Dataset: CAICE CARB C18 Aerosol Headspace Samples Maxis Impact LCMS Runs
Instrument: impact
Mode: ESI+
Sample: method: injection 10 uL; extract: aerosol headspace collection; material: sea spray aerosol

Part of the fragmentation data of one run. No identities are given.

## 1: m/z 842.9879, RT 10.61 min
dominant (60-100%) at m/z 269.0052.
major (25-60%) at m/z 433.0119; 187.0004.
minor (5-25%) at m/z 515.0170; 351.0066; 270.0082; 434.0139; 104.9939.
trace (0-5%) at m/z 516.0151; 352.0088.

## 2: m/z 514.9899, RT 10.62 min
dominant (60-100%) at m/z 186.9990.
major (25-60%) at m/z 104.9934; 269.0039.
minor (5-25%) at m/z 188.0017.
trace (0-5%) at m/z 270.0067.

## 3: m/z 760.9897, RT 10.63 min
dominant (60-100%) at m/z 269.0036.
major (25-60%) at m/z 186.9980.
minor (5-25%) at m/z 433.0096; 351.0060; 104.9932; 270.0056; 515.0141.
trace (0-5%) at m/z 434.0135; 188.0021.

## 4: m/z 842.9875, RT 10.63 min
dominant (60-100%) at m/z 269.0034.
major (25-60%) at m/z 433.0107.
minor (5-25%) at m/z 186.9992; 515.0153; 351.0069; 270.0076; 434.0143; 104.9927.

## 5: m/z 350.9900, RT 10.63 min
dominant (60-100%) at m/z 104.9933; 186.9983.
minor (5-25%) at m/z 269.0032.
trace (0-5%) at m/z 188.0003; 105.9961; 184.8928.

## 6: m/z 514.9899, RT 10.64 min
dominant (60-100%) at m/z 186.9986.
major (25-60%) at m/z 104.9931; 269.0036.
minor (5-25%) at m/z 188.0024.
trace (0-5%) at m/z 270.0041.

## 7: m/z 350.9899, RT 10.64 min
dominant (60-100%) at m/z 104.9931; 186.9987.
minor (5-25%) at m/z 269.0019; 105.9956.
trace (0-5%) at m/z 188.0025.

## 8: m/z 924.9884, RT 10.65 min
dominant (60-100%) at m/z 269.0022.
major (25-60%) at m/z 433.0103; 515.0123.
minor (5-25%) at m/z 186.9982; 351.0064; 516.0099; 270.0059; 597.0207; 434.0108; 512.9061.
trace (0-5%) at m/z 104.9915.

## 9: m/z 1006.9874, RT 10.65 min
dominant (60-100%) at m/z 269.0021; 515.0117; 433.0103.
minor (5-25%) at m/z 186.9966; 351.0070; 516.0150; 434.0143; 679.0226; 597.0214; 270.0061; 680.0486; 348.9015.
trace (0-5%) at m/z 676.8990; 435.0233; 527.9705; 104.9918; 352.0135; 676.9348.

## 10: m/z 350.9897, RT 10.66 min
dominant (60-100%) at m/z 104.9923.
major (25-60%) at m/z 186.9976.
minor (5-25%) at m/z 269.0008.
trace (0-5%) at m/z 188.0016.

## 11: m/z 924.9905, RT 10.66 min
dominant (60-100%) at m/z 269.0023.
major (25-60%) at m/z 433.0116.
minor (5-25%) at m/z 186.9967; 515.0137; 351.0081; 104.9926; 270.0046; 430.9066.
trace (0-5%) at m/z 434.0086; 597.0219; 679.0150; 516.0106; 761.0320; 280.9687.

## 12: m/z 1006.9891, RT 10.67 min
dominant (60-100%) at m/z 269.0018; 515.0089.
major (25-60%) at m/z 433.0089; 351.0030.
minor (5-25%) at m/z 597.0176; 516.0102; 186.9977; 679.0106; 434.0018; 512.8962; 270.0046; 348.8946.
trace (0-5%) at m/z 676.9200; 680.0107; 512.9233; 430.9040; 294.0065; 598.0114.

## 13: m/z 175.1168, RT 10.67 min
dominant (60-100%) at m/z 132.0685.
minor (5-25%) at m/z 145.0756; 131.0610; 146.0801; 119.0589.
trace (0-5%) at m/z 92.0520; 133.0754; 147.0992; 144.9508; 160.0959; 105.0563; 106.0709; 159.0943; 98.9660; 118.0597; 136.1161.

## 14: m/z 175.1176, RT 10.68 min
dominant (60-100%) at m/z 132.0682.
major (25-60%) at m/z 131.0608.
minor (5-25%) at m/z 145.0778; 133.0730; 119.0580.
trace (0-5%) at m/z 134.9601; 160.1052; 94.9010.

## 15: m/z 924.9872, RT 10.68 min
dominant (60-100%) at m/z 268.9999.
major (25-60%) at m/z 433.0071; 515.0099; 186.9974.
minor (5-25%) at m/z 351.0064; 270.0023; 348.8998; 434.0064; 676.9152.
trace (0-5%) at m/z 366.9503; 597.0078; 104.9914; 435.0057; 344.9893; 597.0312; 305.9941; 299.9886; 243.1628.

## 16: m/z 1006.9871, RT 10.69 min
dominant (60-100%) at m/z 269.0016.
major (25-60%) at m/z 515.0112; 433.0062.
minor (5-25%) at m/z 597.0163; 186.9955; 351.0023; 434.0115; 516.0192; 431.8799; 517.0043; 517.0406; 228.9829; 270.0125; 430.8896; 344.9886; 392.9837; 761.0223; 271.0092.

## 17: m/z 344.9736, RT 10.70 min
dominant (60-100%) at m/z 104.9922.
major (25-60%) at m/z 262.9806; 229.0232; 215.0114; 239.0186; 180.9807.
minor (5-25%) at m/z 225.0042; 343.0827; 230.0244; 160.0736; 195.9946; 228.0221; 196.9940; 239.0559; 260.9601; 177.1840; 238.0410; 228.9840.

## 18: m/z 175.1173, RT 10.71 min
dominant (60-100%) at m/z 132.0686.
major (25-60%) at m/z 131.0621.
minor (5-25%) at m/z 145.0778; 133.0729; 98.9739; 119.0553; 146.0830.
trace (0-5%) at m/z 159.0985.

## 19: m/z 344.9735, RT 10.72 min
dominant (60-100%) at m/z 104.9920; 229.0227.
major (25-60%) at m/z 262.9837.
minor (5-25%) at m/z 180.9770; 260.9582; 215.0099; 239.0192; 225.0074; 278.9670; 151.9396; 230.0247; 196.9617; 203.0333; 223.9386; 240.1331; 219.0582; 238.0576; 216.9706.

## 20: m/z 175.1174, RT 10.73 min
dominant (60-100%) at m/z 132.0686.
major (25-60%) at m/z 131.0595.
minor (5-25%) at m/z 145.0780; 98.9740; 133.0728; 116.9733; 146.0874.
trace (0-5%) at m/z 123.8958; 104.0471; 119.0614; 147.0886.

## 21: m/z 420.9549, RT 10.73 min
dominant (60-100%) at m/z 274.9742; 256.9685.
major (25-60%) at m/z 338.9651; 292.9885; 104.9921; 262.9816; 198.9916; 180.9805; 98.9773; 356.9717.
minor (5-25%) at m/z 419.1267; 261.1335; 412.8442; 181.9753; 194.9380; 255.9568; 361.0806; 342.8684.

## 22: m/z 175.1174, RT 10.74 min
dominant (60-100%) at m/z 132.0682.
major (25-60%) at m/z 131.0601.
minor (5-25%) at m/z 133.0722; 145.0765; 98.9753; 146.0846.
trace (0-5%) at m/z 104.0497; 119.0598; 146.9468; 155.9759; 116.9706.

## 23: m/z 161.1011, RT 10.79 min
dominant (60-100%) at m/z 132.0678.
major (25-60%) at m/z 145.0770; 131.0600.
minor (5-25%) at m/z 133.0694; 98.9745; 119.0586; 116.9848; 130.9697; 93.9596; 104.0485; 50.0648; 99.9791; 146.0843; 159.0917; 101.9470.
trace (0-5%) at m/z 102.9675; 118.9684; 102.0313.

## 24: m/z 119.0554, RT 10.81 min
dominant (60-100%) at m/z 92.0480; 51.9610.
major (25-60%) at m/z 69.9033; 93.0518; 116.9729.

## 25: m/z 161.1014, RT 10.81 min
dominant (60-100%) at m/z 132.0674.
major (25-60%) at m/z 145.0750; 131.0603.
minor (5-25%) at m/z 146.0837; 119.0604; 98.9748; 116.9875; 152.8744; 143.8558; 54.9755; 104.0986; 103.0563; 133.0695; 57.0308; 104.0093; 122.9753; 147.0785; 54.0007.

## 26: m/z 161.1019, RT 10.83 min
dominant (60-100%) at m/z 132.0685; 145.0753.
major (25-60%) at m/z 131.0597; 146.0869.
minor (5-25%) at m/z 98.9731; 92.0473; 99.1215; 105.0606; 143.0619; 119.9573; 143.8526; 141.8677; 48.8980; 136.9560; 128.9633; 131.9821; 159.0935; 116.9938.

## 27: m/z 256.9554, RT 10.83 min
dominant (60-100%) at m/z 98.9739; 132.9572; 173.9625; 142.9532.
major (25-60%) at m/z 150.9676; 155.9758; 191.9719; 149.9623; 173.9835; 115.9612.
minor (5-25%) at m/z 167.9665; 158.9977; 192.9783; 190.8715; 209.9873; 131.9479; 215.8962; 156.8946.

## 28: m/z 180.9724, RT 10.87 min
dominant (60-100%) at m/z 98.9745.
minor (5-25%) at m/z 131.0602; 116.9817; 169.0182; 146.9821; 129.0740; 97.9883; 94.9471; 121.9717; 140.9521; 144.9782; 138.9460; 100.9774; 126.9726; 150.9553; 99.9768; 114.9446; 132.9617.

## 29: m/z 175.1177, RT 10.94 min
dominant (60-100%) at m/z 132.0682.
major (25-60%) at m/z 131.0601.
minor (5-25%) at m/z 145.0759; 133.0711; 119.0607; 159.0923.
trace (0-5%) at m/z 146.0837; 98.9743; 132.9583; 104.0487; 147.0925.

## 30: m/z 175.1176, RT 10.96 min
dominant (60-100%) at m/z 132.0681.
major (25-60%) at m/z 131.0611.
minor (5-25%) at m/z 145.0753; 133.0718; 119.0591; 146.0821.
trace (0-5%) at m/z 150.9680; 132.9575.

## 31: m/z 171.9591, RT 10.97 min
dominant (60-100%) at m/z 132.0678.
major (25-60%) at m/z 131.0620.
minor (5-25%) at m/z 145.0764; 150.9680; 132.9593; 119.0584; 142.9510; 148.9730; 114.9470; 157.0746; 113.9624; 140.9492; 141.9674; 134.0417.
trace (0-5%) at m/z 133.9496; 115.9553; 104.0499; 149.9942.

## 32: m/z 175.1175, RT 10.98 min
dominant (60-100%) at m/z 132.0683.
major (25-60%) at m/z 131.0602.
minor (5-25%) at m/z 145.0758; 133.0707; 119.0588.
trace (0-5%) at m/z 132.9579; 146.0832; 159.0931; 134.0768.

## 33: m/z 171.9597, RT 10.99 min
dominant (60-100%) at m/z 132.0676.
major (25-60%) at m/z 131.0599.
minor (5-25%) at m/z 145.0732; 132.9584; 133.0757; 146.0866; 157.0718; 119.0624; 158.0843; 150.9683; 159.0934; 107.8573; 113.9603.
trace (0-5%) at m/z 92.0475; 131.9701; 142.9532; 99.9350; 104.0987.

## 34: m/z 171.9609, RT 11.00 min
dominant (60-100%) at m/z 132.0685.
major (25-60%) at m/z 131.0600.
minor (5-25%) at m/z 145.0749; 132.9561; 113.9681; 114.9473; 158.0779; 146.0908; 157.0785; 142.9536; 119.0582.
trace (0-5%) at m/z 104.0439; 115.9489; 130.1243; 111.9118; 150.9651; 111.9686; 133.9221.

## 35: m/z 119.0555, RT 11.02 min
dominant (60-100%) at m/z 119.0569.
minor (5-25%) at m/z 92.0434; 46.0476; 88.0716; 68.9760.
